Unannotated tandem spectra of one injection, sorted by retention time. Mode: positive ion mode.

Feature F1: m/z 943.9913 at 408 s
strong (>30%): 943.9908
medium (5-30%): 255.0810 423.2344 529.2229 604.7367 643.9044 678.9822 732.8345 744.6469 884.9962

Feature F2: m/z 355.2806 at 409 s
strong (>30%): 331.3005 355.2778
medium (5-30%): 101.0442 158.9593 264.1255 285.8763 337.2005 338.1552 339.2098 353.2655

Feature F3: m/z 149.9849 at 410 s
strong (>30%): 105.9638
medium (5-30%): 105.0294 126.9727

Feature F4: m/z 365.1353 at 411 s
strong (>30%): 365.1337
medium (5-30%): 172.0054 205.0440 233.0187 243.0950 277.0865 299.1270 306.9827 312.8963 341.1741

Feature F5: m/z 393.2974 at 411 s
strong (>30%): 393.2982
medium (5-30%): 102.0617 149.0234 165.9886 167.0306 173.0197 225.0478 249.1519 327.1554 372.1686

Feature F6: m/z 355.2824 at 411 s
strong (>30%): 355.2834
medium (5-30%): 129.0700 186.1194 268.8708 290.8360 313.2914 324.8519 331.3029 332.2985 335.1602

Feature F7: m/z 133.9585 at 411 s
strong (>30%): 123.9640
medium (5-30%): 115.9635 133.9584

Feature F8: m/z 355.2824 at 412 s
strong (>30%): 331.2997 355.2811
medium (5-30%): 97.9927 144.9778 209.1127 217.9997 245.2291 266.1752 326.3524 332.9875

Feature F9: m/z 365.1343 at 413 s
strong (>30%): 365.1364
medium (5-30%): 184.2138 229.0690 247.0047 296.8309 303.8636 321.1473 334.8474 337.1754 342.1717

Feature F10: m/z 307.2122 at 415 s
strong (>30%): 307.2108
medium (5-30%): 171.0091 223.1189 239.1105 247.0957 257.1537 261.9974 283.0229 291.1842 301.1603

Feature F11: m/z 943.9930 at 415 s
strong (>30%): 944.0056
medium (5-30%): 180.9759 305.1128 306.0075 377.0170 436.9876 595.7266 636.1014 703.8218 830.8813

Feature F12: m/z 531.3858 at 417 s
strong (>30%): 531.3874
medium (5-30%): 295.1387 331.1922 376.1963 379.9363 446.9238 448.0612 488.9919 504.1672 528.1036

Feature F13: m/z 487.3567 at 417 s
strong (>30%): 487.3597
medium (5-30%): 429.2745 465.8415 467.1800
weak (<5%): 347.1607 360.0989 447.2441 448.0941 464.9424 485.3309

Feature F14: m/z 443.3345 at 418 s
strong (>30%): 443.3366
medium (5-30%): 231.9882 241.0435 245.1231 254.9183 255.1740 288.9399 345.1700 376.0596 441.3108

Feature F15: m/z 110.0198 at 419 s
strong (>30%): 87.0074 90.0692 98.0157 99.0109

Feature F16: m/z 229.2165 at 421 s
strong (>30%): 229.2167
medium (5-30%): 89.0613 109.0995 121.0832 123.0607 149.0833 167.1057 185.9729 186.0397 211.2069

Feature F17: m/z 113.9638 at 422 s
strong (>30%): 90.9479 113.9655
medium (5-30%): 100.9507 103.9448

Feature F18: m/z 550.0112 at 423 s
strong (>30%): 99.0437 133.9722 229.9148 247.9263 337.1018 375.1740 409.9499 425.9898 509.2848 510.2825

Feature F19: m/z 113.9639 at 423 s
strong (>30%): 102.5124 108.9634 113.9627

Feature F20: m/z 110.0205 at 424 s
strong (>30%): 90.9469 99.0111

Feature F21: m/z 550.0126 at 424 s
strong (>30%): 133.9679 229.9165 248.9192 431.2341 509.2788 510.2669
medium (5-30%): 237.9446 309.1098 323.7261 527.0029

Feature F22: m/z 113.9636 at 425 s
strong (>30%): 113.9638
medium (5-30%): 90.9443 107.9438

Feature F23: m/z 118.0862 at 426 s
strong (>30%): 118.0876
medium (5-30%): 90.9379 98.9509 101.9508

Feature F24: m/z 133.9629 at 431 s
strong (>30%): 123.9657
medium (5-30%): 104.9597 106.9464 115.9622 125.9530 130.9199
weak (<5%): 92.9034 132.0654

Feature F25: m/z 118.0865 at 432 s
strong (>30%): 118.0876
medium (5-30%): 75.9906 80.9393 90.9072 98.9510 107.9454

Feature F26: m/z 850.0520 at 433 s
strong (>30%): 808.0004 809.0032 850.0529
medium (5-30%): 359.9556 381.1419 431.9454 466.0196 543.9639 548.9720 675.9600

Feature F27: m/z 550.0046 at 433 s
strong (>30%): 113.9636 115.9602 151.9783 184.9457 229.9256 286.8424 299.9357 328.9684 526.9901 531.2819

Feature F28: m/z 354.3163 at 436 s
strong (>30%): 331.3015 354.3151
medium (5-30%): 194.9559 273.1790 279.0854 293.2865 313.2951 314.2975 332.3003 349.3044

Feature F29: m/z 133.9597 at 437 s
strong (>30%): 123.9636
medium (5-30%): 105.0158 105.9393 105.9555 125.9519 133.9563

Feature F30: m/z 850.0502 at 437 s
strong (>30%): 807.9990 850.0496
medium (5-30%): 216.9557 245.9352 256.9769 461.0027 563.9688 808.2794 808.9933 809.0477

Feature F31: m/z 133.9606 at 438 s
strong (>30%): 123.9646
medium (5-30%): 105.9540 109.9506 115.9630 121.9680

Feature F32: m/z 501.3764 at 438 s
strong (>30%): 501.3806
medium (5-30%): 101.0601 140.9694 149.9399 195.1018 220.9121 339.1600 367.2580 386.1436 461.1800

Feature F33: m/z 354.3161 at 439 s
strong (>30%): 331.3060
medium (5-30%): 83.0834 230.1341 253.2886 254.1500 313.3038 314.8393 315.1372 332.2956 335.2833

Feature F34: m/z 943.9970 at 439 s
strong (>30%): 943.9934
medium (5-30%): 275.0906 337.1101 349.0964 352.0169 452.1894 496.8603 520.2565 620.1262 652.4033

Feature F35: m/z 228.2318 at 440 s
strong (>30%): 228.2322
medium (5-30%): 145.9892 168.1268 193.1271

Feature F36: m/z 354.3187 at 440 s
strong (>30%): 331.3019 354.3177
medium (5-30%): 128.0994 137.1279 149.0979 215.0318 249.1838 313.3072 329.2787 332.1179

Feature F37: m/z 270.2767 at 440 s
strong (>30%): 228.2336 270.2791
medium (5-30%): 105.0352 140.9911 208.8311 229.2274 230.1443 231.0381 251.2386 264.9752

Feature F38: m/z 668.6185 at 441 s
strong (>30%): 283.2625 311.2977 668.6179
medium (5-30%): 241.0996 284.2678 312.2940 328.8268 356.9635 487.2409 665.2828

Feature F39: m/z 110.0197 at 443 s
strong (>30%): 82.9963 87.0051 90.9468 98.0130 99.0162

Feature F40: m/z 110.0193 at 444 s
strong (>30%): 90.9443 98.9502

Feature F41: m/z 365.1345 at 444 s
strong (>30%): 365.1342
medium (5-30%): 205.0822 279.1564 299.1288 304.2570 305.1698 324.8690 326.0183 341.9045 363.2515

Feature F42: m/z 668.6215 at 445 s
strong (>30%): 283.2615 311.2967 312.2946 668.6245
medium (5-30%): 164.9208 207.0100 237.1022 284.2625 285.2743 357.2092

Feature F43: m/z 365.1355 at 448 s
strong (>30%): 365.1355
medium (5-30%): 185.1103 274.1526 280.9354 285.1351 307.0900 339.2239 347.3196 363.1759

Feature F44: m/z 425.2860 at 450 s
strong (>30%): 425.2881
medium (5-30%): 111.1223 189.0102 282.1269 365.1288 366.1728 367.9985 377.9533 423.2378 423.2979

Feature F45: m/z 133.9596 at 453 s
strong (>30%): 123.9658
medium (5-30%): 104.9483 109.9501

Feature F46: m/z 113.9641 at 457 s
strong (>30%): 103.9454 107.0592 113.9635

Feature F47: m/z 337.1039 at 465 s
strong (>30%): 337.1049
weak (<5%): 198.1857 267.1153 313.1500 321.3186 326.9285 332.7685 335.1458 335.1841 335.2221

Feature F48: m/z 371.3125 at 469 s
strong (>30%): 129.0515 147.0655 241.1814
medium (5-30%): 102.0595 111.0446 123.0868 145.1166 259.1901 331.9318 369.2903

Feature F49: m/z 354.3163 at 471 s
strong (>30%): 331.3003 332.3089 354.3185
medium (5-30%): 96.0153 117.0726 131.0873 158.9636 226.9461 304.2753 352.2935

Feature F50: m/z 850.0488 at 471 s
strong (>30%): 808.0065 850.0554
medium (5-30%): 248.9176 298.9169 369.9404 399.9659 563.9682 655.9722 675.9757 809.0239

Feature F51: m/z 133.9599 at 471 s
strong (>30%): 123.9641
medium (5-30%): 91.9366 116.1068 122.9722 124.9731

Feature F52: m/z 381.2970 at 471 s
strong (>30%): 381.2975
medium (5-30%): 125.0214 131.0902 179.1088 213.9141 225.0742 251.1549 289.1078 311.0820 379.7574

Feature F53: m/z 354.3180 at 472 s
strong (>30%): 331.3019 354.3150
medium (5-30%): 96.9958 117.0736 151.9427 284.0333 295.2821 299.2755 329.0552 352.6706

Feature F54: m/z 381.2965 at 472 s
strong (>30%): 381.2964
medium (5-30%): 137.0571 155.1469 196.1235 225.8799 251.1219 288.0521 338.1065 338.3323 364.2450

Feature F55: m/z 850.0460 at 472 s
strong (>30%): 807.9924 850.0457
medium (5-30%): 248.9254 258.9608 319.9373 519.9542 583.9708 675.9897 693.9854 809.0182

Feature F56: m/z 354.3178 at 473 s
strong (>30%): 331.3044 354.3201
medium (5-30%): 111.1166 178.0166 185.9819 219.1868 230.1461 263.0591 313.2850 351.3007

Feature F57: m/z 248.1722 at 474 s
strong (>30%): 124.0875
medium (5-30%): 125.0926 148.0890 165.1069 187.9977 200.9337 206.1398 216.8619 230.0179 230.1504

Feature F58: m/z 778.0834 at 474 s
strong (>30%): 693.9935 736.0369 778.0867
medium (5-30%): 321.1653 361.7425 429.9722 449.9464 675.9594 694.9971 758.9809

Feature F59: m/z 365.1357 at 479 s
strong (>30%): 365.1349
medium (5-30%): 82.9444 163.1506 182.8961 248.1328 249.1488 305.1369 307.1380 309.1728 363.1748

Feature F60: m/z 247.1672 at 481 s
strong (>30%): 124.0866 247.1670
medium (5-30%): 115.0770 119.0661 125.0889 186.9968 205.1029 206.1417
weak (<5%): 189.1092 228.1236

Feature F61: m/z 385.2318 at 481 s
strong (>30%): 385.2357
medium (5-30%): 80.9542 235.1310 255.1200 261.1563 321.3281 338.3502 371.3201 383.2084 383.3190

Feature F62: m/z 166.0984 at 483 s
strong (>30%): 124.0893 166.0976
medium (5-30%): 123.0826

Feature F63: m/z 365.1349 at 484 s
strong (>30%): 365.1386
medium (5-30%): 150.0305 203.0494 217.1117 243.0918 303.1523 363.2498
weak (<5%): 124.8995 363.1370 363.2078

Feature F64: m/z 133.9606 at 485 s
strong (>30%): 123.9642
medium (5-30%): 93.9243 105.9511 121.9654 122.9697 133.9606

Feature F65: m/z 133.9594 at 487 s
strong (>30%): 123.9638
medium (5-30%): 105.9558 122.9678 124.9693
weak (<5%): 133.9611

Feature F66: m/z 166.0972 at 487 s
strong (>30%): 166.0963
medium (5-30%): 149.0784

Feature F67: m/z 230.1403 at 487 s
strong (>30%): 230.1407
medium (5-30%): 171.1043 173.0298 189.0891 212.0734 215.1595

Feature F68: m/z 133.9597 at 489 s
strong (>30%): 123.9636
medium (5-30%): 99.0415 105.9543 124.9711 133.9629
weak (<5%): 124.0412

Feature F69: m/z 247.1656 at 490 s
strong (>30%): 124.0872 247.1651
medium (5-30%): 80.9496 125.0928 149.1268 165.1180 191.1116 206.0480 206.1330 229.1112

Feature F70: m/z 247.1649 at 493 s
strong (>30%): 124.0889 206.1419 247.1646
medium (5-30%): 125.0781 148.0830 165.1099 166.1125 189.1150
weak (<5%): 95.0863

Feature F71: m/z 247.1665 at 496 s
strong (>30%): 124.0882 247.1638
medium (5-30%): 123.9942 124.1186 124.1625 125.0894 166.0261 206.1411

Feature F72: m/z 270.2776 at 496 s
strong (>30%): 270.2780
medium (5-30%): 95.0481 97.1028 101.0646 131.0713 175.0005 193.0489 228.2264 253.1850 266.8835

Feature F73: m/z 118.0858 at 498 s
strong (>30%): 118.0863
medium (5-30%): 98.9547

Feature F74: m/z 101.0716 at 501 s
strong (>30%): 101.0722
medium (5-30%): 82.9388

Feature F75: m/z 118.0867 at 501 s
strong (>30%): 98.9508 118.0854
medium (5-30%): 80.9393 86.0614 102.0385

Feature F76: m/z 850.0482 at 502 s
strong (>30%): 808.0046
medium (5-30%): 310.1317 337.0995 339.9425 388.9781 397.0190 411.9352 655.9758 809.0056 850.0431

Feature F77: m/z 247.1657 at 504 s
strong (>30%): 124.0854 247.1633
medium (5-30%): 80.9450 125.0919 186.1045 245.2314
weak (<5%): 173.1128 236.7886

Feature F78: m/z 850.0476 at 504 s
strong (>30%): 808.0026
medium (5-30%): 152.1471 227.9328 268.9334 320.9168 563.9626 675.9713 676.9863 809.0005 850.0479

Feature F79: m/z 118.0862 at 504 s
strong (>30%): 118.0859
medium (5-30%): 98.9510

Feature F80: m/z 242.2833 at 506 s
strong (>30%): 242.2867
medium (5-30%): 137.0939 200.2001 218.9377

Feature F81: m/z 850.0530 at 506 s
strong (>30%): 807.9949 850.0410
medium (5-30%): 189.1514 299.9778 348.9868 359.9416 393.2978 483.1967 675.9856 808.9897

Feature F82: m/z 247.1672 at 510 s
strong (>30%): 124.0860
medium (5-30%): 160.0373 165.1153 188.0402 222.8572 247.1669

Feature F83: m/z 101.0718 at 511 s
strong (>30%): 101.0714
medium (5-30%): 82.9366

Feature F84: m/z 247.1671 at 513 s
strong (>30%): 124.0853
medium (5-30%): 107.0628 125.0824 148.0864 162.9049 206.0443 247.1663

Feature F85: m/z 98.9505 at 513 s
strong (>30%): 98.9508
medium (5-30%): 80.9397 82.9381 90.9351

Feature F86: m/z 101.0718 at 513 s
strong (>30%): 101.0707
medium (5-30%): 82.9375

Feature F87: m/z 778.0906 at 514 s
strong (>30%): 356.0698 371.1023 693.9936 778.0876
medium (5-30%): 299.0596 359.0362 372.1053 561.9612 736.0323 737.0610

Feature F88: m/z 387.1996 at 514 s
strong (>30%): 129.0556 147.0652 311.1463 385.1735 385.2711 387.1996
medium (5-30%): 177.0927 241.1845 371.3106 385.2232

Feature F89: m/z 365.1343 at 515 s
strong (>30%): 365.1340
medium (5-30%): 177.0366 247.2472 308.9050 363.1416
weak (<5%): 199.1704 237.1115 336.9326 347.1507 349.3250

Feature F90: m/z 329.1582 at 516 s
strong (>30%): 329.1562
medium (5-30%): 123.0343 169.1221 174.9925 207.1300 213.1127 294.1815 305.8339 306.0328 327.2581

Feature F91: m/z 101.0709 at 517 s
strong (>30%): 101.0712
medium (5-30%): 82.9404

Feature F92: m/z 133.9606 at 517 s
strong (>30%): 123.9652
medium (5-30%): 122.9667 133.9602
weak (<5%): 106.0096 123.9032

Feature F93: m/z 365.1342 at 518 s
strong (>30%): 365.1358
medium (5-30%): 176.9011 237.1086 307.1481 343.0887 363.1435 363.2003
weak (<5%): 305.1717

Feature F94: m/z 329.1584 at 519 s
strong (>30%): 329.1586
medium (5-30%): 97.0334 180.9224 195.1046 197.0781 207.1214 263.8883 283.1548 327.2538

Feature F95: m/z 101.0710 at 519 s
strong (>30%): 100.9475 101.0728
medium (5-30%): 100.0582

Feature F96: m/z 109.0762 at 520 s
strong (>30%): 98.9504 109.0789
medium (5-30%): 90.9063

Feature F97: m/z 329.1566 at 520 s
strong (>30%): 207.1215 329.1590
medium (5-30%): 122.0338 123.0420 165.1155 187.1102 213.0650 281.8957 289.1474 327.2566

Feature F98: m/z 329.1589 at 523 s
strong (>30%): 329.1549
medium (5-30%): 192.1118 193.0466 214.0829 247.0728 253.1103 295.0738 304.8914 307.2190 327.2160

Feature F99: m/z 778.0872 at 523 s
strong (>30%): 117.0902 175.1352 693.9985 736.0317 778.0881
medium (5-30%): 81.0295 297.9369 409.9392 429.2855 695.0177

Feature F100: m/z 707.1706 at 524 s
strong (>30%): 337.1042 707.1658
medium (5-30%): 87.0453 117.0915 338.1028 365.1371 372.0973 373.1036 579.9778 664.0611

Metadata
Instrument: maXis
Sample: run type: blank
Study: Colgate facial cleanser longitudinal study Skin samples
